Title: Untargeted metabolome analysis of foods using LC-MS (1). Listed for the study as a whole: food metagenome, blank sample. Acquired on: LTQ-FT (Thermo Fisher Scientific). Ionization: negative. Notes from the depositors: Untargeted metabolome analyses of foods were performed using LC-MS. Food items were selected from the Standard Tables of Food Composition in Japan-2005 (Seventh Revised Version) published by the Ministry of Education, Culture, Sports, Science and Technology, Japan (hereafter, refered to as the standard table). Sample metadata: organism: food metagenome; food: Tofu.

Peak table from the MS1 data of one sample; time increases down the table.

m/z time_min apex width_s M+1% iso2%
520.718 64.16 2.0e4 23 - -
483.075 64.16 1.9e4 23 - -
615.796 64.16 1.9e4 23 - -
846.079 64.16 1.9e4 23 85 -
1313.625 64.16 1.8e4 22 72 -
1041.474 64.16 1.7e4 23 - -
610.571 64.16 1.6e4 23 - -
1020.506 64.19 7.6e4 20 47 18
964.836 64.19 4.6e4 23 - -
200.709 64.19 4.5e4 14 - -
690.535 64.19 4.1e4 11 - -
613.811 64.19 4.1e4 11 - -
843.105 64.19 4.0e4 27 - -
957.457 64.19 3.8e4 25 49 25
959.689 64.19 3.6e4 24 - -
517.720 64.19 3.5e4 25 - -
967.430 64.19 3.3e4 23 - -
673.226 64.19 3.3e4 23 - -
1120.626 64.19 3.2e4 23 - -
1013.519 64.19 3.0e4 27 122 -
552.432 64.19 2.8e4 11 - -
1127.651 64.19 2.7e4 25 - -
612.651 64.19 2.7e4 24 - -
675.755 64.19 2.7e4 23 - -
677.027 64.19 2.4e4 23 - -
1125.886 64.19 2.3e4 21 - -
200.910 64.19 2.2e4 20 - -
789.199 64.19 2.2e4 20 - -
1057.529 64.19 2.2e4 18 69 -
562.076 64.19 1.9e4 24 - -
1437.198 64.19 1.9e4 13 87 -
841.134 64.19 1.7e4 27 - -
839.172 64.19 1.6e4 25 - -
502.214 64.19 1.6e4 14 - -
460.363 64.19 1.6e4 18 - -
1003.555 64.23 6.0e4 20 59 17
958.477 64.23 3.5e4 20 48 -
1003.395 64.23 2.0e4 16 49 -
671.969 64.23 1.8e4 23 - -
1003.620 64.23 1.6e4 20 79 29
613.852 64.27 3.5e4 14 - -
552.468 64.27 2.4e4 16 - -
424.977 64.27 1.7e4 25 - -
1087.470 64.31 1.7e4 30 51 -
1029.028 64.34 2.7e4 25 30 -
1025.499 64.38 2.6e4 35 68 -
971.490 64.42 4.6e4 19 49 13
992.513 64.42 2.2e4 17 99 -
1071.506 64.50 1.9e4 18 53 -
1145.543 64.59 7.8e4 45 59 -
1099.536 64.63 2.3e4 39 - -
1083.542 64.63 2.1e4 42 60 -
983.490 64.72 1.8e4 19 55 -
1059.505 64.72 1.7e4 16 38 -
923.468 64.81 8.1e4 13 48 11
1043.509 64.81 7.6e4 16 55 16
1001.500 64.81 4.9e4 23 48 -
959.445 64.81 2.1e4 16 44 25
955.495 64.90 4.8e4 18 39 -
1315.602 64.90 4.2e4 16 60 24
1071.541 64.94 3.7e4 18 62 -
1107.519 64.94 2.0e4 15 60 34
1417.638 64.99 1.6e4 17 79 -
999.485 65.03 8.4e4 14 50 -
927.463 65.03 6.3e4 14 45 12
1257.600 65.03 2.8e4 14 73 25
1043.547 65.03 2.7e4 12 43 17
968.504 65.03 2.0e4 12 123 -
1303.605 65.03 1.6e4 14 76 -
947.481 65.07 3.4e4 14 45 30
615.284 65.07 2.8e4 16 31 -
911.989 65.10 3.6e4 11 - -
197.509 65.14 6.2e4 9 - -
1101.509 65.14 2.3e4 16 53 -
1099.561 65.14 2.0e4 13 147 -
613.854 65.17 4.0e4 22 - -
789.237 65.17 3.2e4 20 - -
394.624 65.17 1.8e4 20 - -
1071.478 65.21 3.4e4 28 65 21
989.468 65.21 3.1e4 9 - -
1031.552 65.21 2.5e4 55 - -
1088.454 65.21 2.1e4 30 67 -
1041.443 65.21 1.7e4 22 50 -
1412.788 65.25 8.3e4 16 145 -
941.468 65.25 5.2e4 16 - -
197.509 65.28 9.4e4 16 - -
987.569 65.28 7.5e4 18 - -
989.468 65.28 3.6e4 9 - -
1025.481 65.28 1.8e4 35 90 -
690.585 65.32 4.6e4 20 - -
424.983 65.32 1.8e4 18 - -
1009.506 65.36 4.0e4 28 - -
1087.450 65.40 3.9e4 28 - -
1043.516 65.40 2.5e4 13 56 -
197.710 65.44 5.3e4 22 - -
1006.521 65.47 6.5e4 53 - -
552.457 65.51 6.2e4 33 - -
424.968 65.51 4.9e4 28 - -
460.378 65.51 3.8e4 31 - -
987.701 65.51 3.5e4 44 60 -
988.373 65.51 3.1e4 31 35 -
988.349 65.51 2.7e4 31 - -
518.840 65.51 2.7e4 47 - -
987.760 65.51 2.6e4 44 50 -
987.807 65.51 2.5e4 42 - -
1040.492 65.51 2.5e4 21 - -
987.784 65.51 2.4e4 33 82 -
368.305 65.51 2.2e4 21 - -
988.661 65.51 2.1e4 31 - -
979.458 65.51 2.0e4 18 - -
520.215 65.51 1.9e4 44 - -
987.064 65.51 1.8e4 35 - -
564.132 65.51 1.7e4 31 - -
516.236 65.51 1.6e4 24 - -
942.563 65.51 1.6e4 20 - -
613.840 65.54 9.3e4 26 - -
690.568 65.54 9.2e4 33 - -
987.595 65.54 8.9e4 44 50 29
613.819 65.54 7.0e4 46 - -
987.413 65.54 6.9e4 31 47 17
986.513 65.54 6.9e4 33 - -
394.613 65.54 4.9e4 26 - -
987.378 65.54 4.9e4 31 60 22
987.354 65.54 4.2e4 40 57 26
994.798 65.54 3.8e4 44 - -
920.743 65.54 3.5e4 12 - -
987.319 65.54 3.4e4 31 150 -
987.713 65.54 3.3e4 47 63 -
847.074 65.54 3.2e4 47 - -
502.217 65.54 2.8e4 35 - -
982.501 65.54 2.8e4 51 - -
987.078 65.54 2.3e4 29 80 -
987.854 65.54 2.1e4 42 103 -
981.330 65.54 2.1e4 28 - -
995.818 65.54 2.0e4 31 - -
611.956 65.54 2.0e4 31 - -
988.243 65.54 1.9e4 28 - -
518.591 65.54 1.9e4 26 - -
565.609 65.54 1.8e4 47 - -
559.020 65.54 1.8e4 31 - -
480.816 65.54 1.8e4 31 - -
494.019 65.54 1.7e4 31 - -
747.872 65.54 1.5e4 51 - -
987.426 65.57 8.4e4 44 61 25
967.429 65.57 6.2e4 44 - -
987.389 65.57 5.1e4 42 59 23
990.493 65.57 4.3e4 42 - -
980.340 65.57 3.5e4 47 - -
987.725 65.57 3.5e4 40 41 -
480.495 65.57 3.1e4 44 - -
751.777 65.57 3.0e4 31 - -
1007.523 65.57 2.3e4 35 - -
987.819 65.57 2.3e4 33 123 -
987.843 65.57 2.3e4 31 97 -
424.976 65.57 2.2e4 49 - -
483.724 65.57 2.1e4 44 - -
987.925 65.57 2.1e4 31 70 -
844.094 65.57 2.1e4 33 - -
988.078 65.57 2.0e4 28 159 -
188.309 65.57 1.9e4 44 - -
987.878 65.57 1.9e4 42 98 -
518.716 65.57 1.8e4 31 - -
987.131 65.57 1.8e4 29 82 55
837.221 65.57 1.8e4 33 - -
988.102 65.57 1.5e4 31 - -
562.955 65.61 8.7e4 47 - -
964.836 65.61 8.3e4 47 - -
614.744 65.61 7.3e4 35 - -
561.200 65.61 7.1e4 33 - -
517.721 65.61 6.8e4 47 - -
612.651 65.61 6.4e4 28 - -
673.227 65.61 6.1e4 44 - -
563.837 65.61 6.0e4 33 - -
748.650 65.61 5.9e4 44 - -
988.591 65.61 5.7e4 44 36 25
1120.627 65.61 5.6e4 49 - -
552.441 65.61 4.7e4 31 - -
677.026 65.61 4.6e4 44 - -
1039.486 65.61 3.8e4 35 - -
424.955 65.61 3.8e4 24 - -
615.796 65.61 3.7e4 33 - -
552.433 65.61 3.7e4 6 - -
520.717 65.61 3.7e4 38 - -
482.104 65.61 3.5e4 31 - -
1354.015 65.61 3.2e4 19 - -
481.137 65.61 3.1e4 28 - -
966.131 65.61 3.0e4 47 - -
671.970 65.61 3.0e4 47 - -
520.341 65.61 2.6e4 47 - -
481.781 65.61 2.5e4 31 - -
750.993 65.61 2.5e4 33 - -
979.552 65.61 2.1e4 22 - -
516.977 65.61 2.1e4 31 69 -
197.911 65.61 2.0e4 44 - -
960.972 65.61 2.0e4 29 - -
518.342 65.61 2.0e4 31 - -
963.545 65.61 1.9e4 31 - -
562.515 65.61 1.9e4 35 - -
448.542 65.61 1.8e4 40 - -
988.054 65.61 1.8e4 40 165 -
988.113 65.61 1.7e4 33 169 -
988.149 65.61 1.7e4 33 118 -
519.965 65.61 1.6e4 29 - -
690.555 65.64 8.9e4 21 - -
613.828 65.64 8.7e4 31 - -
750.211 65.64 6.7e4 44 - -
197.710 65.64 6.7e4 22 - -
988.579 65.64 6.6e4 44 - -
747.096 65.64 5.8e4 47 - -
1122.375 65.64 4.9e4 44 - -
675.755 65.64 4.8e4 44 - -
1381.068 65.64 4.5e4 20 - -
987.366 65.64 4.0e4 33 59 35
674.488 65.64 4.0e4 47 - -
1104.863 65.64 3.6e4 18 - -
394.602 65.64 3.6e4 24 - -
562.076 65.64 3.6e4 33 - -
610.572 65.64 3.4e4 31 - -
920.728 65.64 3.4e4 11 - -
560.762 65.64 3.3e4 47 - -
996.634 65.64 3.3e4 40 - -
1343.905 65.64 3.2e4 29 - -
987.307 65.64 3.0e4 44 202 -
941.557 65.64 3.0e4 31 75 -
460.371 65.64 2.9e4 33 - -
978.563 65.64 2.8e4 31 - -
517.349 65.64 2.8e4 40 - -
520.466 65.64 2.8e4 47 - -
450.507 65.64 2.7e4 31 - -
517.969 65.64 2.6e4 42 - -
613.696 65.64 2.3e4 51 - -
611.610 65.64 2.1e4 28 - -
368.300 65.64 2.1e4 24 - -
561.638 65.64 2.0e4 33 - -
987.901 65.64 1.9e4 33 166 -
670.717 65.64 1.8e4 33 - -
368.296 65.64 1.8e4 38 - -
957.138 65.64 1.7e4 51 - -
988.031 65.64 1.5e4 44 155 -
843.105 65.68 8.5e4 47 - -
552.448 65.68 6.1e4 37 - -
942.469 65.68 4.1e4 47 - -
846.078 65.68 3.9e4 33 - -
841.135 65.68 3.7e4 44 - -
988.614 65.68 3.7e4 40 60 -
519.215 65.68 3.4e4 35 65 -
987.260 65.68 2.9e4 35 106 -
1348.940 65.68 2.9e4 38 - -
840.152 65.68 2.8e4 24 - -
479.854 65.68 2.8e4 44 - -
559.890 65.68 2.0e4 35 - -
988.066 65.68 1.9e4 28 - -
986.619 65.68 1.8e4 22 88 -
518.093 65.68 1.7e4 47 - -
563.249 65.68 1.7e4 22 - -
988.043 65.68 1.6e4 33 179 -
988.845 65.68 1.6e4 18 68 -
988.977 65.68 1.6e4 24 - -
988.451 65.72 9.0e4 44 - -
1124.127 65.72 5.4e4 47 - -
1127.650 65.72 5.0e4 47 - -
424.962 65.72 5.0e4 26 - -
560.326 65.72 4.8e4 47 - -
394.607 65.72 4.5e4 31 - -
985.513 65.72 4.3e4 44 - -
1125.885 65.72 3.8e4 44 - -
483.074 65.72 3.7e4 47 - -
839.173 65.72 3.5e4 28 - -
978.462 65.72 2.7e4 31 - -
987.831 65.72 2.2e4 40 105 -
1129.419 65.72 2.1e4 40 - -
987.890 65.72 2.0e4 42 105 -
845.084 65.72 2.0e4 47 - -
987.866 65.72 1.9e4 44 98 -
987.237 65.72 1.9e4 33 171 -
450.789 65.72 1.8e4 31 - -
987.166 65.72 1.8e4 33 - -
988.007 65.72 1.8e4 38 134 -
448.263 65.72 1.7e4 26 - -
997.658 65.72 1.7e4 33 - -
962.256 65.76 8.8e4 47 - -
959.690 65.76 7.0e4 47 - -
987.401 65.76 6.1e4 44 - -
987.642 65.76 5.8e4 44 - -
988.420 65.76 4.6e4 28 46 -
987.342 65.76 4.2e4 33 99 -
987.689 65.76 3.9e4 44 - -
1104.879 65.76 3.5e4 14 - -
987.225 65.76 2.8e4 38 107 -
987.796 65.76 2.5e4 31 - -
519.589 65.76 2.3e4 28 - -
518.467 65.76 2.2e4 28 95 -
988.266 65.76 2.0e4 28 - -
987.996 65.76 2.0e4 35 120 -
1118.886 65.76 2.0e4 33 - -
987.178 65.76 1.9e4 28 93 -
1113.223 65.76 1.9e4 14 - -
987.984 65.76 1.9e4 31 123 -
516.236 65.76 1.8e4 12 - -
941.580 65.76 1.7e4 31 - -
987.913 65.76 1.7e4 42 - -
988.137 65.76 1.7e4 42 - -
480.708 65.76 1.7e4 47 - -
745.548 65.76 1.6e4 49 - -
987.096 65.76 1.6e4 20 - -
953.727 65.76 1.5e4 16 - -
690.530 65.80 6.2e4 16 - -
613.808 65.80 5.8e4 20 - -
329.234 65.80 3.4e4 25 - -
394.593 65.80 2.8e4 9 - -
460.356 65.80 2.4e4 18 - -
987.960 65.80 2.2e4 28 - -
613.793 65.80 2.1e4 14 - -
424.943 65.80 2.0e4 18 - -
552.420 65.80 2.0e4 18 - -
984.510 65.80 1.6e4 31 - -
394.598 65.80 1.6e4 20 - -
690.543 65.84 6.3e4 22 - -
424.957 65.84 2.9e4 16 - -
1010.509 65.84 2.2e4 23 - -
1087.449 65.87 4.8e4 20 86 -
1071.477 65.91 3.2e4 18 45 -
925.486 65.91 2.6e4 13 44 -
971.491 65.95 8.7e4 18 57 -
975.513 65.95 4.9e4 18 17 -
928.504 65.98 4.8e4 18 - -
1115.532 65.98 2.2e4 94 58 -
963.478 65.98 2.1e4 18 51 30
909.490 66.05 5.2e4 18 55 25
945.466 66.05 2.2e4 16 57 35
585.199 66.05 1.9e4 14 32 -
953.479 66.10 1.7e4 46 51 -
1012.022 66.18 6.0e4 12 28 -
809.436 66.18 2.7e4 20 47 9
1001.500 66.18 1.7e4 23 55 -
1073.521 66.22 4.9e4 15 82 41
1145.543 66.22 4.7e4 87 - -
1057.482 66.22 2.4e4 20 66 30
793.440 66.26 9.0e4 18 49 9
851.447 66.26 6.4e4 15 50 12
1315.603 66.26 1.7e4 26 74 26
1146.546 66.39 2.6e4 89 - -
647.381 66.48 2.0e4 22 35 -
1089.550 66.57 2.5e4 19 55 17
1153.546 66.57 1.8e4 16 59 21
1013.497 66.62 1.8e4 22 53 15
1099.534 66.71 4.2e4 30 53 19
937.482 66.71 2.3e4 16 55 21
649.396 66.71 2.1e4 19 30 -
933.464 66.71 1.8e4 16 49 25
943.492 66.75 8.8e4 16 46 14
983.488 66.75 5.0e4 19 48 11
1313.622 66.75 1.9e4 24 67 23
909.488 66.80 3.7e4 19 46 11
329.234 66.89 3.1e4 11 - -
1087.535 66.94 7.8e4 18 55 -
1041.530 66.94 1.8e4 18 52 -
1061.512 66.98 5.3e4 21 53 28
1117.546 66.98 2.5e4 24 57 20
881.456 66.98 2.2e4 13 39 -
1359.630 66.98 1.6e4 16 68 28
1059.541 67.02 4.0e4 18 64 24
955.996 67.02 2.5e4 13 23 -
1018.488 67.02 1.8e4 18 50 18
958.501 67.02 1.7e4 13 18 -
329.234 67.06 5.5e4 10 14 -
1083.541 67.15 1.8e4 41 - -
793.441 67.23 2.9e4 21 39 -
1063.491 67.23 2.4e4 18 50 27
983.526 67.28 1.6e4 20 49 15
1129.547 67.32 1.0e5 48 56 20
1045.525 67.32 4.4e4 15 52 17
1067.546 67.32 2.0e4 13 42 -
999.521 67.32 1.7e4 17 43 -
897.489 67.36 6.7e4 17 49 14
943.495 67.40 7.7e4 12 52 14
191.507 67.48 4.2e4 9 - -
690.573 67.51 5.5e4 13 - -
979.493 67.51 4.1e4 37 56 14
789.226 67.51 3.8e4 35 - -
191.707 67.51 2.8e4 9 - -
394.617 67.51 2.7e4 10 - -
1381.112 67.51 2.6e4 11 - -
424.973 67.51 2.6e4 10 - -
995.467 67.51 2.4e4 32 - -
1058.441 67.51 2.2e4 35 - -
920.755 67.51 2.0e4 8 - -
460.386 67.51 1.8e4 13 - -
1104.901 67.51 1.8e4 8 - -
976.507 67.55 5.4e4 30 26 -
613.863 67.55 4.6e4 8 - -
789.241 67.55 3.9e4 8 - -
1041.465 67.55 3.5e4 35 - -
690.580 67.55 3.0e4 13 - -
424.984 67.55 2.8e4 11 - -
552.481 67.55 2.7e4 8 - -
552.468 67.55 2.1e4 13 - -
957.144 67.55 1.7e4 26 - -
613.821 67.58 5.5e4 17 - -
1122.373 67.58 3.7e4 26 - -
